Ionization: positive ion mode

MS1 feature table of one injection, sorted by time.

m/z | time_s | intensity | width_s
702.680 | 1045 | 6.0e1 | 4
354.292 | 1045 | 5.3e1 | 6
597.608 | 1045 | 5.2e1 | 5
782.681 | 1045 | 4.5e1 | 7
455.383 | 1046 | 1.1e2 | 4
523.486 | 1046 | 1.0e2 | 6
547.482 | 1046 | 9.5e1 | 4
690.664 | 1046 | 9.1e1 | 5
619.578 | 1046 | 9.1e1 | 8
380.323 | 1046 | 8.8e1 | 22
705.519 | 1046 | 7.7e1 | 3
786.613 | 1046 | 7.5e1 | 7
502.420 | 1046 | 6.5e1 | 12
457.356 | 1046 | 5.6e1 | 6
448.380 | 1046 | 5.2e1 | 6
601.500 | 1046 | 1.2e2 | 3
643.548 | 1046 | 9.0e1 | 5
593.566 | 1046 | 8.8e1 | 4
688.659 | 1046 | 8.3e1 | 8
411.356 | 1046 | 6.3e1 | 4
800.635 | 1046 | 4.3e1 | 4
511.392 | 1046 | 3.9e1 | 3
560.504 | 1047 | 1.2e2 | 3
603.524 | 1047 | 1.2e2 | 7
492.443 | 1047 | 1.1e2 | 13
666.633 | 1047 | 1.1e2 | 5
575.515 | 1047 | 1.1e2 | 6
793.543 | 1047 | 9.8e1 | 8
655.537 | 1047 | 7.9e1 | 4
583.474 | 1047 | 7.7e1 | 6
405.314 | 1047 | 7.0e1 | 22
718.686 | 1047 | 6.8e1 | 10
904.677 | 1047 | 5.7e1 | 8
787.640 | 1047 | 5.3e1 | 5
676.648 | 1047 | 1.2e2 | 16
468.382 | 1047 | 1.1e2 | 5
644.589 | 1047 | 1.1e2 | 6
540.530 | 1047 | 1.0e2 | 8
629.535 | 1047 | 9.3e1 | 3
627.526 | 1047 | 9.1e1 | 4
797.510 | 1047 | 7.9e1 | 2
713.587 | 1047 | 7.0e1 | 7
833.224 | 1047 | 6.8e1 | 27
920.697 | 1047 | 5.0e1 | 4
582.456 | 1047 | 4.2e1 | 5
484.490 | 1047 | 4.0e1 | 6
463.387 | 1048 | 1.0e2 | 11
499.399 | 1048 | 9.0e1 | 8
746.556 | 1048 | 8.9e1 | 2
611.619 | 1048 | 5.6e1 | 10
456.447 | 1048 | 3.8e1 | 7
668.581 | 1048 | 1.1e2 | 3
654.550 | 1048 | 9.9e1 | 5
423.342 | 1048 | 8.4e1 | 4
408.350 | 1048 | 7.9e1 | 3
516.432 | 1048 | 7.7e1 | 8
554.453 | 1048 | 7.3e1 | 4
575.402 | 1048 | 6.3e1 | 5
610.174 | 1048 | 5.7e1 | 19
635.594 | 1049 | 1.2e2 | 4
480.434 | 1049 | 1.2e2 | 12
712.597 | 1049 | 1.1e2 | 6
533.463 | 1049 | 1.1e2 | 10
495.444 | 1049 | 1.0e2 | 8
407.332 | 1049 | 9.2e1 | 41
638.636 | 1049 | 9.0e1 | 5
459.348 | 1049 | 8.9e1 | 3
832.225 | 1049 | 8.4e1 | 18
488.389 | 1049 | 8.3e1 | 5
834.219 | 1049 | 7.8e1 | 21
788.605 | 1049 | 5.9e1 | 4
707.473 | 1049 | 5.4e1 | 3
750.523 | 1049 | 5.1e1 | 4
598.499 | 1049 | 1.1e2 | 5
645.491 | 1049 | 1.1e2 | 3
664.652 | 1049 | 1.0e2 | 7
453.397 | 1049 | 9.0e1 | 9
501.404 | 1049 | 8.5e1 | 4
651.636 | 1049 | 8.1e1 | 5
541.428 | 1049 | 7.7e1 | 4
705.487 | 1049 | 6.5e1 | 4
717.544 | 1049 | 6.5e1 | 8
399.304 | 1049 | 5.9e1 | 3
569.571 | 1049 | 4.7e1 | 5
426.398 | 1049 | 4.3e1 | 5
377.305 | 1049 | 3.7e1 | 6
585.475 | 1050 | 1.2e2 | 9
649.625 | 1050 | 9.0e1 | 4
504.439 | 1050 | 8.4e1 | 12
655.552 | 1050 | 8.3e1 | 5
644.485 | 1050 | 6.7e1 | 2
743.607 | 1050 | 6.6e1 | 4
431.326 | 1050 | 6.0e1 | 10
541.540 | 1050 | 5.5e1 | 5
660.474 | 1050 | 5.4e1 | 12
631.484 | 1050 | 5.1e1 | 4
610.616 | 1050 | 1.1e2 | 5
451.389 | 1050 | 1.1e2 | 14
489.329 | 1050 | 8.4e1 | 5
740.629 | 1050 | 8.2e1 | 3
617.562 | 1050 | 8.1e1 | 4
474.380 | 1050 | 7.0e1 | 6
394.341 | 1050 | 6.3e1 | 8
291.254 | 1050 | 5.9e1 | 6
745.588 | 1050 | 5.6e1 | 5
583.589 | 1050 | 5.4e1 | 3
675.498 | 1050 | 5.0e1 | 3
561.486 | 1051 | 1.2e2 | 5
517.427 | 1051 | 1.2e2 | 5
626.562 | 1051 | 1.1e2 | 4
525.499 | 1051 | 1.1e2 | 11
491.416 | 1051 | 1.0e2 | 10
657.548 | 1051 | 1.0e2 | 10
658.602 | 1051 | 9.9e1 | 7
415.295 | 1051 | 9.7e1 | 11
650.638 | 1051 | 1.2e2 | 6
624.624 | 1051 | 1.2e2 | 7
595.581 | 1051 | 1.0e2 | 13
652.654 | 1051 | 9.2e1 | 7
671.563 | 1051 | 8.9e1 | 7
450.396 | 1051 | 7.9e1 | 8
417.314 | 1051 | 7.3e1 | 4
354.283 | 1051 | 6.1e1 | 9
760.563 | 1051 | 5.3e1 | 7
568.569 | 1052 | 1.0e2 | 7
589.525 | 1052 | 1.0e2 | 8
691.516 | 1052 | 5.7e1 | 4
708.700 | 1052 | 4.5e1 | 2
352.299 | 1052 | 4.4e1 | 6
751.500 | 1052 | 4.3e1 | 3
584.496 | 1052 | 1.2e2 | 7
577.524 | 1052 | 1.2e2 | 12
419.323 | 1052 | 1.1e2 | 4
559.467 | 1052 | 1.1e2 | 9
692.666 | 1052 | 9.0e1 | 9
397.344 | 1052 | 8.3e1 | 4
411.350 | 1052 | 7.3e1 | 5
474.389 | 1052 | 6.9e1 | 6
702.667 | 1052 | 6.6e1 | 8
486.387 | 1052 | 6.0e1 | 24
898.749 | 1052 | 4.7e1 | 7
464.409 | 1053 | 1.2e2 | 25
712.612 | 1053 | 1.0e2 | 6
455.379 | 1053 | 1.0e2 | 5
461.372 | 1053 | 9.1e1 | 7
690.654 | 1053 | 9.1e1 | 4
746.560 | 1053 | 8.1e1 | 5
747.575 | 1053 | 8.0e1 | 5
423.350 | 1053 | 7.9e1 | 16
422.364 | 1053 | 6.9e1 | 8
763.512 | 1053 | 6.8e1 | 3
790.584 | 1053 | 6.1e1 | 15
760.187 | 1053 | 4.0e1 | 3
195.122 | 1053 | 3.3e1 | 5
585.485 | 1053 | 1.2e2 | 18
509.454 | 1053 | 1.2e2 | 6
567.546 | 1053 | 9.5e1 | 4
678.663 | 1053 | 9.2e1 | 5
425.365 | 1053 | 7.4e1 | 15
502.411 | 1053 | 6.5e1 | 7
488.398 | 1053 | 6.4e1 | 6
816.621 | 1053 | 5.9e1 | 5
755.637 | 1053 | 5.4e1 | 4
705.669 | 1053 | 4.1e1 | 5
682.604 | 1054 | 1.2e2 | 8
476.404 | 1054 | 9.2e1 | 25
541.449 | 1054 | 8.5e1 | 10
439.383 | 1054 | 7.9e1 | 3
516.424 | 1054 | 7.8e1 | 2
514.415 | 1054 | 7.4e1 | 8
597.612 | 1054 | 6.3e1 | 6
605.562 | 1054 | 1.1e2 | 3
463.394 | 1054 | 9.7e1 | 3
669.554 | 1054 | 7.3e1 | 12
704.544 | 1054 | 6.8e1 | 7
436.375 | 1054 | 6.6e1 | 5
433.346 | 1054 | 6.6e1 | 6
349.289 | 1054 | 5.1e1 | 4
528.535 | 1054 | 3.3e1 | 4
517.427 | 1055 | 1.1e2 | 2
704.679 | 1055 | 6.2e1 | 6
737.548 | 1055 | 6.0e1 | 6
675.637 | 1055 | 5.9e1 | 9
800.633 | 1055 | 4.7e1 | 4
639.646 | 1055 | 4.3e1 | 7
619.561 | 1055 | 1.0e2 | 4
500.400 | 1055 | 5.9e1 | 4
523.847 | 1055 | 5.8e1 | 3
486.380 | 1055 | 5.5e1 | 5
743.608 | 1055 | 5.3e1 | 4
792.645 | 1055 | 3.9e1 | 5
616.556 | 1056 | 1.2e2 | 13
504.433 | 1056 | 9.7e1 | 10
751.518 | 1056 | 8.2e1 | 8
501.394 | 1056 | 8.1e1 | 7
710.628 | 1056 | 6.8e1 | 4
711.586 | 1056 | 6.3e1 | 3
145.990 | 1056 | 5.1e1 | 4
745.580 | 1056 | 5.0e1 | 9
313.235 | 1056 | 1.0e2 | 31
